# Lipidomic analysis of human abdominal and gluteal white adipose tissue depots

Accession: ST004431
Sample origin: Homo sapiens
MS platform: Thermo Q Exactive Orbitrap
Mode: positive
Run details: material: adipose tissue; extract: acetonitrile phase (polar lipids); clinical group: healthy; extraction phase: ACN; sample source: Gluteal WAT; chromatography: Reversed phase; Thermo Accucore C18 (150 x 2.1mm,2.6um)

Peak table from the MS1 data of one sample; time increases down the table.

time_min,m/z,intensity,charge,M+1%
0.18,852.7976,2.5e4,-,-
0.27,452.2343,2.6e4,-,-
0.27,261.0928,2.5e4,-,-
0.32,275.2008,3.0e4,-,-
0.36,356.3530,2.6e4,-,-
0.36,548.3469,2.3e4,-,-
0.41,390.8902,2.5e4,-,-
0.41,262.9263,2.3e4,-,-
0.45,864.7655,2.5e4,-,-
0.45,289.2742,2.3e4,-,-
0.45,684.6124,2.1e4,-,-
0.49,356.2785,2.4e4,-,-
0.49,703.5410,2.2e4,-,-
0.58,272.2306,2.6e4,-,-
0.63,712.6096,2.4e4,-,-
0.63,638.5730,1.9e4,-,-
0.76,330.2276,3.2e5,-,-
0.76,286.2015,2.5e5,-,-
0.76,294.9394,2.3e5,-,-
0.80,362.9264,5.6e5,-,-
0.80,430.9146,5.5e5,3,86
0.80,420.8854,4.6e5,-,-
0.80,352.8977,4.2e5,-,-
0.80,498.9016,3.1e5,-,-
0.80,266.1944,2.2e5,-,-
0.85,414.3369,5.1e5,-,-
0.85,260.1859,3.5e5,-,-
0.85,257.1364,3.4e5,-,-
0.85,306.2067,3.2e5,-,-
0.85,296.1858,2.8e5,-,-
0.85,566.8893,2.0e5,-,-
0.85,611.3906,2.0e5,-,-
0.85,429.2361,1.5e5,-,-
0.89,331.2093,5.6e5,-,-
0.89,284.2203,4.9e5,-,-
0.89,314.2328,3.7e5,-,-
0.89,358.2590,2.7e5,-,-
0.89,261.2221,2.6e5,-,-
0.89,332.8720,2.5e5,-,-
0.89,267.1574,2.0e5,-,-
0.89,315.1786,1.9e5,-,-
0.89,271.1526,1.5e5,-,-
0.93,838.5429,4.5e5,-,-
0.93,299.1106,4.3e5,-,-
0.93,300.8956,1.6e5,-,-
0.93,324.2383,1.6e5,-,-
0.98,996.6003,4.9e5,1,65
1.02,463.8020,4.8e5,2,71
1.02,514.3120,4.3e5,-,-
1.02,342.3006,3.1e5,-,-
1.02,513.8099,3.0e5,-,-
1.02,520.8176,3.0e5,-,-
1.02,768.5375,1.7e5,-,-
1.02,304.2657,1.4e5,-,-
1.02,457.2951,1.3e5,-,-
1.07,255.1959,5.7e5,-,-
1.07,362.7591,5.3e5,2,54
1.07,300.2535,4.3e5,-,-
1.07,483.3410,2.8e5,-,-
1.07,281.2109,2.7e5,-,-
1.07,313.2377,2.7e5,-,-
1.07,256.8510,2.5e5,-,-
1.07,362.8662,2.1e5,-,-
1.07,356.9099,2.1e5,-,-
1.07,294.8789,1.8e5,-,-
1.07,316.2484,1.6e5,-,-
1.07,325.2372,1.4e5,-,-
1.07,868.5536,1.2e5,-,-
1.07,335.2205,1.1e5,-,-
1.07,372.2746,9.3e4,-,-
1.11,434.7809,6.1e5,2,50
1.11,294.8614,5.3e5,3,63
1.11,395.2905,5.2e5,-,-
1.11,300.2710,4.9e5,-,-
1.11,417.8029,4.6e5,-,-
1.11,816.5680,4.4e5,1,57
1.11,860.5943,3.8e5,-,-
1.11,417.3012,3.8e5,-,-
1.11,251.2008,3.7e5,-,-
1.11,330.2644,3.7e5,-,-
1.11,505.3540,3.6e5,-,-
1.11,306.8520,3.1e5,3,37
1.11,340.2839,2.9e5,-,-
1.11,266.1748,2.9e5,-,-
1.11,361.2344,2.6e5,-,-
1.11,291.1946,2.6e5,-,-
1.11,265.1969,2.5e5,-,-
1.11,333.2057,2.5e5,-,-
1.11,491.7966,2.4e5,-,-
1.11,337.2366,2.4e5,-,-
1.11,284.8704,2.2e5,-,-
1.11,850.7869,1.7e5,-,-
1.15,772.5423,5.6e5,1,50
1.15,362.2885,3.3e5,-,-
1.15,521.3190,1.6e5,-,-
1.15,998.6072,1.4e5,-,-
1.15,514.8126,1.4e5,-,-
1.15,296.2306,1.3e5,-,-
1.15,268.1993,1.2e5,-,-
1.15,298.2007,1.1e5,-,-
1.20,314.2691,5.1e5,-,-
1.20,279.1953,2.4e5,-,-
1.20,309.2059,2.3e5,-,-
1.20,326.2327,1.5e5,-,-
1.20,270.2148,1.4e5,-,-
1.20,269.1752,1.3e5,-,-
1.20,460.3640,1.1e5,-,-
1.20,311.1847,1.0e5,-,-
1.24,290.2827,4.7e5,-,-
1.24,270.3160,3.0e5,-,-
1.24,321.2428,2.3e5,-,-
1.24,278.8938,2.3e5,-,-
1.24,384.3115,1.8e5,-,-
1.24,356.2797,1.8e5,-,-
1.24,376.2695,1.7e5,-,-
1.24,342.2641,1.6e5,-,-
1.28,324.2749,4.0e5,-,-
1.28,407.3487,3.7e5,-,-
1.28,358.3123,3.0e5,-,-
1.28,338.2473,3.0e5,-,-
1.28,334.2757,2.1e5,-,-
1.28,406.7863,2.1e5,-,-
1.28,253.2167,2.1e5,-,-
1.28,346.8806,1.9e5,-,-
1.28,258.2794,1.9e5,-,-
1.28,315.2700,1.8e5,-,-
1.28,570.8257,1.8e5,-,-
1.28,302.2695,1.8e5,-,-
1.28,299.2222,1.7e5,-,-
1.28,464.8050,1.7e5,-,-
1.28,344.2798,1.7e5,-,-
1.28,270.2435,1.4e5,-,-
1.28,262.8884,1.3e5,-,-
1.28,280.8905,1.2e5,-,-
1.28,303.2327,1.1e5,-,-
1.32,286.3108,5.3e5,-,-
1.32,341.2693,1.6e5,-,-
1.32,304.2485,1.5e5,-,-
1.32,298.2463,1.2e5,-,-
1.32,330.3006,1.1e5,-,-
1.32,341.2328,1.1e5,-,-
1.32,272.1859,1.1e5,-,-
1.32,368.8229,8.1e4,-,-
1.32,346.2958,7.2e4,-,-
1.32,340.3578,7.0e4,-,-
1.32,285.1858,6.3e4,-,-
1.37,253.1802,6.1e5,-,-
1.37,283.2274,3.7e5,1,19
1.37,372.1364,3.3e5,-,-
1.37,469.3428,2.8e5,-,-
1.37,328.2848,2.4e5,-,-
1.37,325.2008,2.3e5,-,-
1.37,305.2101,1.5e5,-,-
1.37,343.1317,1.4e5,-,-
1.37,323.2214,1.0e5,-,-
1.37,500.3096,7.5e4,-,-
1.42,260.2226,4.8e5,-,-
1.42,376.3064,3.6e5,1,20
1.42,332.2800,2.4e5,-,-
1.42,382.3172,2.3e5,-,-
1.42,360.3115,2.2e5,-,-
1.42,358.2957,1.4e5,-,-
1.42,289.2168,8.3e4,-,-
1.42,404.3380,7.8e4,-,-
1.42,251.1648,6.4e4,-,-
1.42,601.4410,4.6e4,-,-
1.46,453.3262,1.2e5,-,-
1.46,287.2010,8.1e4,-,-
1.46,278.2483,7.5e4,-,-
1.51,350.8930,1.3e5,-,-
1.51,309.2425,9.5e4,-,-
1.51,274.2381,8.9e4,-,-
1.51,486.8686,7.7e4,-,-
1.51,596.3210,7.0e4,-,-
1.51,318.2414,5.4e4,-,-
1.51,328.2572,5.2e4,-,-
1.51,271.1542,4.2e4,-,-
1.55,339.2168,1.1e5,-,-
1.55,371.2800,5.3e4,-,-
1.55,384.2748,4.6e4,-,-
1.55,327.2166,4.1e4,-,-
1.59,351.2533,1.1e5,-,-
1.59,475.3229,8.7e4,-,-
1.59,286.2745,7.3e4,-,-
1.64,293.1754,2.8e5,-,-
1.64,265.2168,2.1e5,-,-
1.64,294.2429,1.1e5,-,-
1.64,319.2253,1.1e5,-,-
1.64,477.0973,9.2e4,-,-
1.64,418.8808,9.2e4,-,-
1.64,319.8802,4.8e4,-,-
1.64,493.1233,4.6e4,-,-
1.64,580.4170,4.2e4,-,-
1.68,616.1779,2.0e5,1,43
1.68,390.3220,1.3e5,-,-
1.68,398.3273,1.1e5,-,-
1.68,293.2480,7.4e4,-,-
1.68,474.3438,6.1e4,-,-
1.68,374.2905,5.0e4,-,-
1.68,261.1120,4.3e4,-,-
